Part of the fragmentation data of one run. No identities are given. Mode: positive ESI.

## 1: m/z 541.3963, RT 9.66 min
strong (>30%): 437.286 313.226 438.314
medium (5-30%): 419.276 245.163 351.281 295.195 314.183 420.284 257.135
weak (<5%): 524.175 225.116 401.301 504.118

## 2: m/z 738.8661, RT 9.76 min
strong (>30%): 378.236
medium (5-30%): 703.371 685.375 379.241 686.335 721.388 720.471 471.229 704.353 657.404 702.386
weak (<5%): 511.265 342.179 676.366

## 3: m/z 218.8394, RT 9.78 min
strong (>30%): 123.104 137.074
medium (5-30%): 149.114 189.178 147.128 199.113 161.035 111.096 107.053 191.116 202.022 184.178 145.147 157.116

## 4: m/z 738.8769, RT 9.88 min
strong (>30%): 378.229
medium (5-30%): 685.364 703.370 379.234 704.417 657.451 721.471 720.356 702.407 471.236 686.391
weak (<5%): 719.131 325.117 493.096

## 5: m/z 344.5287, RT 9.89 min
strong (>30%): 325.190 120.139 300.325 191.227
medium (5-30%): 102.108 326.207 241.071 215.124 201.069 313.194 297.176 145.126 175.092 192.200

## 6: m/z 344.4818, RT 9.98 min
strong (>30%): 325.146 300.367 327.132 240.261 186.204
medium (5-30%): 301.324 241.171 326.207 242.122 297.173 201.107 187.101 175.212 289.179

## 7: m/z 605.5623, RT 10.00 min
strong (>30%): 586.301 587.252 325.171 570.267 532.292 569.289 588.222
medium (5-30%): 589.251 560.259 551.246 571.223 533.231 412.196 326.254

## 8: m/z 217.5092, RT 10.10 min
strong (>30%): 189.113 199.060 173.187 157.048
medium (5-30%): 171.120 175.085 187.118 121.143 123.150 159.083 147.063 190.146 197.178 109.052

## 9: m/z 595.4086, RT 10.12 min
strong (>30%): 527.220 545.191 371.112 528.199
medium (5-30%): 233.083 546.216 563.153 295.202 577.196 385.114 191.162 353.078 313.163 517.277

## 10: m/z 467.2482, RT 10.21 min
strong (>30%): 449.259 450.246
medium (5-30%): 447.308 273.150 448.233 315.195
weak (<5%): 205.081 231.135 274.145 259.117 287.120 431.296 331.200 341.153

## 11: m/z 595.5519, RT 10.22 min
strong (>30%): 510.228 511.227 554.229 578.228
medium (5-30%): 545.199 576.227 579.233 577.206 527.213 538.170 559.191 304.029 371.085 555.228

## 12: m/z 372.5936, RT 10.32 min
strong (>30%): 300.273 116.154 354.317 282.274
medium (5-30%): 301.269 283.265 355.321 336.365
weak (<5%): 265.249 270.208 337.301 116.962

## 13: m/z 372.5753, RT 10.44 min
strong (>30%): 283.290 300.276 116.147 354.303
medium (5-30%): 284.282 282.314 301.233 355.107 117.145 310.354 336.298 357.096
weak (<5%): 355.331 354.422

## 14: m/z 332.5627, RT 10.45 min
strong (>30%): 240.258
medium (5-30%): 313.239 314.281
weak (<5%): 275.254 296.271 310.190 295.292 316.017 235.150 136.173 256.128 215.160

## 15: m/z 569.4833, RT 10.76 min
strong (>30%): 551.274 533.263 552.238
medium (5-30%): 523.319 524.315 541.238 191.177 534.247 377.038 505.180 553.309 506.284 525.315 361.050

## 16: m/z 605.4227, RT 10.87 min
strong (>30%): 587.274 559.263 569.240 577.229 247.091 588.268 541.229 257.072 560.255 411.181
medium (5-30%): 585.276 551.273 571.293 586.326

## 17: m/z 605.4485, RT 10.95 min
strong (>30%): 587.257 569.260 247.115 588.224
medium (5-30%): 257.103 541.281 559.220 577.210 243.096 551.287 191.224 589.266 542.292 275.081

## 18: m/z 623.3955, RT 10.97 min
strong (>30%): 605.277 587.270 606.255 588.279
medium (5-30%): 569.283 559.293 577.219 603.266 570.270 557.317 191.186 560.293 275.091 541.283

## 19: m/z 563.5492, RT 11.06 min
strong (>30%): 545.226 191.169 527.268 546.232
medium (5-30%): 233.071 371.073 528.161 509.208 313.097 517.248 234.060 355.141 192.210
weak (<5%): 373.179

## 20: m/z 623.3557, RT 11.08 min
strong (>30%): 605.247 604.224 587.254 569.235 606.251 588.307
medium (5-30%): 191.199 577.259 586.150 607.214 559.274 551.229 570.310 560.288

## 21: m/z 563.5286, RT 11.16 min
strong (>30%): 545.224 191.167 527.231
medium (5-30%): 233.071 546.236 528.235 499.264 547.259 371.065 509.162 373.103 295.162
weak (<5%): 544.354 510.186

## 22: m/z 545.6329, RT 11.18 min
strong (>30%): 527.214 529.297 528.251 511.316 526.280
medium (5-30%): 233.090 509.290 191.236 355.190 313.193 499.286 510.178 353.117 493.255

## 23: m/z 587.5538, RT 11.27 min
strong (>30%): 283.129 569.245 243.106 241.109 244.111 245.077
medium (5-30%): 325.175 570.300 297.104 571.267 365.089 551.303 256.121 307.210

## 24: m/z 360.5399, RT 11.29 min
strong (>30%): 268.285
medium (5-30%): 341.321 269.255 342.141
weak (<5%): 295.139 323.181 213.268 236.057 336.897 340.720 200.965 124.897 223.085 313.084

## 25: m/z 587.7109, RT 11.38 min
strong (>30%): 569.254 283.108
medium (5-30%): 551.247 570.262 243.031 568.319 571.281 325.177 297.093 241.086 365.090 523.353 553.322 245.134

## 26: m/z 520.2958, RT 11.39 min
strong (>30%): 502.243 503.269
medium (5-30%): 474.266 484.190 177.042 485.172 475.283 325.171 191.156 324.077 466.229 484.361 501.271 486.243

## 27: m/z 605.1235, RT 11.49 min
strong (>30%): 587.255 585.260
medium (5-30%): 588.230 586.230 567.237 243.136 244.080 569.273 577.272 568.274 551.237 559.300 377.108 395.090

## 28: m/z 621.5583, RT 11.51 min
strong (>30%): 603.245 586.307 587.231 553.302 571.253 605.266 397.146 604.230 585.221 602.226 245.080 589.233
medium (5-30%): 411.154 604.443

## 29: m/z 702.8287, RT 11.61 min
strong (>30%): 684.371 666.414 685.372 683.356 360.260
medium (5-30%): 324.205 325.175 327.194 480.169 686.446 307.182 342.257 326.192 494.159

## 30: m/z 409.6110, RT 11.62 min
strong (>30%): 267.159 309.164 391.277 321.113
medium (5-30%): 213.098 295.163 307.223 265.156 268.159 263.193 251.116 322.190 237.144 392.271

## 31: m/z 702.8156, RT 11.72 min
strong (>30%): 685.343
medium (5-30%): 683.375 686.373 684.420 503.283 667.302 631.310 665.339 649.380 271.157 666.385 655.344 684.936 616.119

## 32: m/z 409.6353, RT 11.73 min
strong (>30%): 391.260 267.143 309.184 321.152 213.142
medium (5-30%): 268.163 295.171 392.295 265.126 249.100 283.136 310.256 251.134 195.058

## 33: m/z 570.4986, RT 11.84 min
strong (>30%): 553.345 371.201
medium (5-30%): 554.324 551.275
weak (<5%): 372.264 552.184 283.131 271.152 377.205 380.059 315.110 359.118 555.372 509.131

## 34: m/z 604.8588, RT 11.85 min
strong (>30%): 587.242 586.291 569.246
medium (5-30%): 588.235 191.198 585.270 235.141 541.297 570.281 568.195 577.310 559.208 413.126 567.155

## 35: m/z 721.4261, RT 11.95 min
strong (>30%): 685.373 686.335 667.382
medium (5-30%): 668.367 649.406 703.405 631.377 704.369 650.395 475.221 613.354 471.279 657.414 632.395

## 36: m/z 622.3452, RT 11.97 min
strong (>30%): 493.284 604.308 327.168 430.249 603.231 587.263 301.162 586.293 429.081 412.203 605.173 491.314 475.289
medium (5-30%): 341.143

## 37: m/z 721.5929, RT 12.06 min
strong (>30%): 685.402 686.374 667.382
medium (5-30%): 703.368 668.381 631.316 649.375 701.438 704.370 683.359 650.278 702.332 471.221 621.389

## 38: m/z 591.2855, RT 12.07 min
strong (>30%): 573.289 574.292 555.315
medium (5-30%): 229.072 572.283 363.139 537.315 556.293 575.372
weak (<5%): 527.238 554.267 283.192 351.105 519.280

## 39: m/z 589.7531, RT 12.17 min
strong (>30%): 571.248 553.291 191.197 259.133 241.143 381.160 399.138 379.165
medium (5-30%): 572.273 525.329 397.108 231.145 554.259 367.101

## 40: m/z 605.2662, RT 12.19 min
strong (>30%): 587.292 586.262
medium (5-30%): 245.073 588.257 569.294 377.146 413.158 411.178 570.258 585.412 551.230 243.086 244.079 191.146

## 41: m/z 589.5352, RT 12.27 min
strong (>30%): 571.270 572.183 553.299 259.087 379.133
medium (5-30%): 191.165 554.231 570.303 397.114 295.191 231.178 399.147 367.073 381.170

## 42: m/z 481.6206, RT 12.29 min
strong (>30%): 355.210
medium (5-30%): 356.213 465.358
weak (<5%): 283.144 464.272 399.248 471.709 435.000 331.195 345.022 463.222

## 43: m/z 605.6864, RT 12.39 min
strong (>30%): 587.337 413.175 588.310
medium (5-30%): 347.149 414.188 589.273 569.333 365.226
weak (<5%): 559.285 586.347 570.296 476.998 415.195 395.176

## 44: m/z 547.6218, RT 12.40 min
strong (>30%): 529.330 511.334 530.317
medium (5-30%): 501.335 512.299 355.183 191.140 483.320 493.332 356.262 502.361 217.156 203.114 531.247

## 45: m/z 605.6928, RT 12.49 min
strong (>30%): 587.289 589.300 588.337 413.179
medium (5-30%): 571.195 586.323 569.276 414.184 383.174 365.135 563.263 245.117 269.224 215.109

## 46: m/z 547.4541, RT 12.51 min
strong (>30%): 529.341 511.369 530.335
medium (5-30%): 512.366 191.175 501.378 527.286 355.177 337.205 483.358 528.385 545.324 531.307 315.230

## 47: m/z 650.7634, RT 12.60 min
strong (>30%): 458.268 521.341 440.320 355.232 632.417 459.304 329.209
medium (5-30%): 503.373 522.300 460.295 569.362 633.427 381.281 441.274

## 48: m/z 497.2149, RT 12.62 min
strong (>30%): 479.342 480.347
medium (5-30%): 327.219 283.131 245.132 477.293 481.266
weak (<5%): 411.314 328.245 478.226 478.792

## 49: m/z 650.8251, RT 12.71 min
strong (>30%): 458.271 521.371 632.369 355.247 440.267 459.270 329.233
medium (5-30%): 460.296 631.429 633.280 522.357 503.413 614.335 477.308

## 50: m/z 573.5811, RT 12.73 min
strong (>30%): 555.262 229.095
medium (5-30%): 537.267 230.094 281.140 538.255 556.358 519.313 351.049 554.332 539.298 499.318 363.128 323.148

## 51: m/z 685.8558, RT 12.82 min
strong (>30%): 667.358 668.350 649.379 657.352
medium (5-30%): 650.311 325.196 658.355 631.358 621.439 477.246 622.366 495.252 639.304 323.238

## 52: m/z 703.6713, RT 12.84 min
strong (>30%): 685.375 667.339 686.438 668.360
medium (5-30%): 649.383 471.212 650.331 657.358 631.306 613.353 639.344 453.230 493.185 687.396

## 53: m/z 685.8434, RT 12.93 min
strong (>30%): 667.360 668.358 649.380
medium (5-30%): 669.456 657.400 621.320 631.410 650.385 477.231 495.216 603.295 658.377 666.413 639.331

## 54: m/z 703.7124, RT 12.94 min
strong (>30%): 685.367 667.363 686.365 668.369
medium (5-30%): 649.336 701.439 683.465 621.385 631.339 665.309 639.318 657.404 684.306 471.217

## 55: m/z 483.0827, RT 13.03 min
strong (>30%): 465.360 283.144 296.321 466.317
medium (5-30%): 463.355 464.294 341.276 313.169 284.122 467.207 212.188 282.335 297.269 314.273

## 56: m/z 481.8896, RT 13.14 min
strong (>30%): 341.227
medium (5-30%): 313.248 342.217
weak (<5%): 314.257 465.271

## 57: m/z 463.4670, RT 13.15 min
strong (>30%): 355.218 445.265
medium (5-30%): 447.215 444.214 356.174 446.311 427.213 429.198 447.458 413.272 444.665 191.053 325.223 416.142

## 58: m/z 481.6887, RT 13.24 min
strong (>30%): 463.261 341.217 283.081 465.199 464.287
medium (5-30%): 462.301 313.267 466.271 423.298 342.188 435.293 465.380 307.200 191.122

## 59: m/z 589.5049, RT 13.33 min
strong (>30%): 571.285 259.132 453.191 521.180 258.114 507.210 191.134
medium (5-30%): 465.167 241.063 570.096 353.226 572.342 283.173 454.202

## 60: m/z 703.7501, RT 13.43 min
strong (>30%): 685.376 667.366 686.388 668.325
medium (5-30%): 649.394 631.346 657.378 343.207 683.474 471.252 613.414 701.512 475.259 684.410

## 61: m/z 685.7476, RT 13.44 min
strong (>30%): 667.341 668.325
medium (5-30%): 649.375 631.314 657.351 603.375 650.346 621.397 639.360 632.337 391.186 613.337 325.258 669.268

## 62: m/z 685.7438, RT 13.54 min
strong (>30%): 667.336 668.392 649.387
medium (5-30%): 631.368 650.388 669.399 495.184 325.246 603.323 459.193 265.085 494.222 657.439 477.163

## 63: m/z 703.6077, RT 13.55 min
strong (>30%): 685.396 667.372 686.411
medium (5-30%): 684.404 668.354 701.417 639.336 649.355 613.358 683.293 650.331 657.354 631.409
weak (<5%): 343.193

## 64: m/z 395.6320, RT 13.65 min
strong (>30%): 311.198 377.286 293.235
medium (5-30%): 269.199 251.199 307.244 378.265 325.251 271.226 312.205 335.217 294.214 270.185 241.108

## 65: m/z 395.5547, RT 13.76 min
strong (>30%): 377.283 311.207
medium (5-30%): 269.168 293.178 378.277 251.123 325.162 312.195 253.229 376.273 307.161 271.109 297.196 283.194

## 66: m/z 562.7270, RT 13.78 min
strong (>30%): 310.298 544.455
medium (5-30%): 497.526 292.232 311.298 545.417 543.272 498.411 527.344 280.286 543.489 525.333 546.316 547.150

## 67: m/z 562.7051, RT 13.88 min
strong (>30%): 543.323 544.325 310.296
medium (5-30%): 545.382 369.147 547.246 497.505 498.423 525.354 282.282 527.334 526.295 255.241 515.343

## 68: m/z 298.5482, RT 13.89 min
strong (>30%): 147.076 280.225 231.178 198.981 239.140 130.147 279.102 253.176
medium (5-30%): 208.147 260.772 221.053 182.084 176.148 251.209

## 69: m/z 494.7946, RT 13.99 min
strong (>30%): 270.315
medium (5-30%): 271.329 298.316 477.176 283.122 478.242 479.253 477.354
weak (<5%): 242.211 243.269

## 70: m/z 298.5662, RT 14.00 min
strong (>30%): 281.106 261.053 277.053 208.991 245.303 186.178 242.181 147.053 157.085 169.115 239.178 224.769 279.084 208.084

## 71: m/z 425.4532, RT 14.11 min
strong (>30%): 407.319 408.329
medium (5-30%): 257.198 215.114 217.173 177.188 343.261 231.214 405.311 229.166 173.166 201.138 283.245 191.182

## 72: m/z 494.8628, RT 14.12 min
strong (>30%): 477.319 270.311 479.313 283.126 478.390
medium (5-30%): 259.118 476.761 355.190 177.048 475.356 476.307 195.048 315.180 450.268

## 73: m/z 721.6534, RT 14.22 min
strong (>30%): 703.406 704.353
medium (5-30%): 705.423 685.410
weak (<5%): 668.426 686.383 639.348

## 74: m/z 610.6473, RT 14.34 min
strong (>30%): 355.031
medium (5-30%): 356.025 268.948 357.001 284.957
weak (<5%): 269.953 285.958 270.931 371.075

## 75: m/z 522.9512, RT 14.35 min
strong (>30%): 298.338 270.309
medium (5-30%): 299.351 271.276 507.336
weak (<5%): 296.352 505.444 505.231 504.263 268.280 477.337 506.526 447.208 404.023

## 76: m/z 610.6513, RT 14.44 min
strong (>30%): 355.032 356.047
medium (5-30%): 357.034 268.937 284.981
weak (<5%): 269.927 286.065 266.949

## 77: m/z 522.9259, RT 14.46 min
strong (>30%): 298.350
medium (5-30%): 299.360 505.367 507.378 506.012 506.476 503.353 504.298 271.229 477.398 469.146 465.454 283.081 504.466

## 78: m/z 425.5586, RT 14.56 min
strong (>30%): 407.349
medium (5-30%): 408.368 217.157 231.242 229.236 257.211 203.175 285.268 189.185 191.195 177.159 271.179 163.125 201.149

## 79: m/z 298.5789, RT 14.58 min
strong (>30%): 173.079 241.057 224.897 213.209 201.151 159.147 252.910 199.142 191.147 133.079
medium (5-30%): 255.272 270.221 161.209 283.048

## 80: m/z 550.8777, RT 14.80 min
strong (>30%): 298.337 535.356
medium (5-30%): 531.331 299.347 534.911 533.406 532.401 296.363 283.184 513.341
weak (<5%): 275.961 327.261 307.269 340.398

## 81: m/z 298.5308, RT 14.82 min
strong (>30%): 243.172 211.022 280.160 254.278 245.147 281.170 250.904 278.178 139.178 255.147 215.208 219.149 268.334 182.178

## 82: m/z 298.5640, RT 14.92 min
strong (>30%): 177.110 265.053 270.334 254.233 237.147 262.084 223.178 219.241
medium (5-30%): 281.185 170.084 279.115 185.085 163.116 261.178

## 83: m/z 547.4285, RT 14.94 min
strong (>30%): 529.350 511.345 530.329
medium (5-30%): 191.180 512.369 355.202 528.341 501.407 493.356 343.238 315.184 203.126 337.205 405.282

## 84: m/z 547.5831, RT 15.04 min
strong (>30%): 529.317 511.319
medium (5-30%): 530.343 512.376 191.163 315.209 493.391 297.280 483.354
weak (<5%): 337.222 531.233 215.218 528.903 502.346

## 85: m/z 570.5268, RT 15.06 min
strong (>30%): 371.202 553.333 313.222
medium (5-30%): 554.349 553.016 255.143 372.180 552.470 312.309 560.789 271.116 327.150 283.204 177.142

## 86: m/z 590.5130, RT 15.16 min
strong (>30%): 323.268 573.303 324.315
medium (5-30%): 574.274 572.840 572.366 255.227 573.874 574.994 283.219
weak (<5%): 381.320 256.202 284.334 449.303

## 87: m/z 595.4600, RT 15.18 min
strong (>30%): 313.174 255.127
medium (5-30%): 579.359 271.130 314.155 577.428 213.090 470.214 576.414 311.232 272.152
weak (<5%): 256.070 459.428 203.209

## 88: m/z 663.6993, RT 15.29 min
strong (>30%): 607.312 551.309 552.273
medium (5-30%): 495.264 608.314 496.256
weak (<5%): 497.260 553.226 609.302 283.252

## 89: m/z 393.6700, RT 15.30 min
strong (>30%): 173.093 377.259 268.098
medium (5-30%): 375.300 213.133 171.100 195.073 174.119 269.133 134.082 267.141 199.138 249.128 225.157

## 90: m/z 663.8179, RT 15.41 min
strong (>30%): 607.311 551.327 552.291
medium (5-30%): 608.262 495.280 496.254 553.329
weak (<5%): 497.291 609.283

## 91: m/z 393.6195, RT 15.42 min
strong (>30%): 268.156 269.172
medium (5-30%): 267.162 335.220 199.108 251.166 309.143 211.169
weak (<5%): 253.212 270.162 375.246 213.006 265.177 241.164

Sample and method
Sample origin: Fungi
Acquired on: amaZon X
Preparation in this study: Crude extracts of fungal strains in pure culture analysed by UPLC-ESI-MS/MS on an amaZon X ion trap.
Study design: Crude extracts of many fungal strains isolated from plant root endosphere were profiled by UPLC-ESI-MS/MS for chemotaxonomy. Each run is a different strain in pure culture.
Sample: setting: root endosphere isolate; method: UPLC-ESI-MS/MS, amaZon X; material: crude extract of pure fungal culture
Data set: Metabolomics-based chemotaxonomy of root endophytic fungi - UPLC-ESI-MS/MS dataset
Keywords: Endophytes, Fungi
Accession: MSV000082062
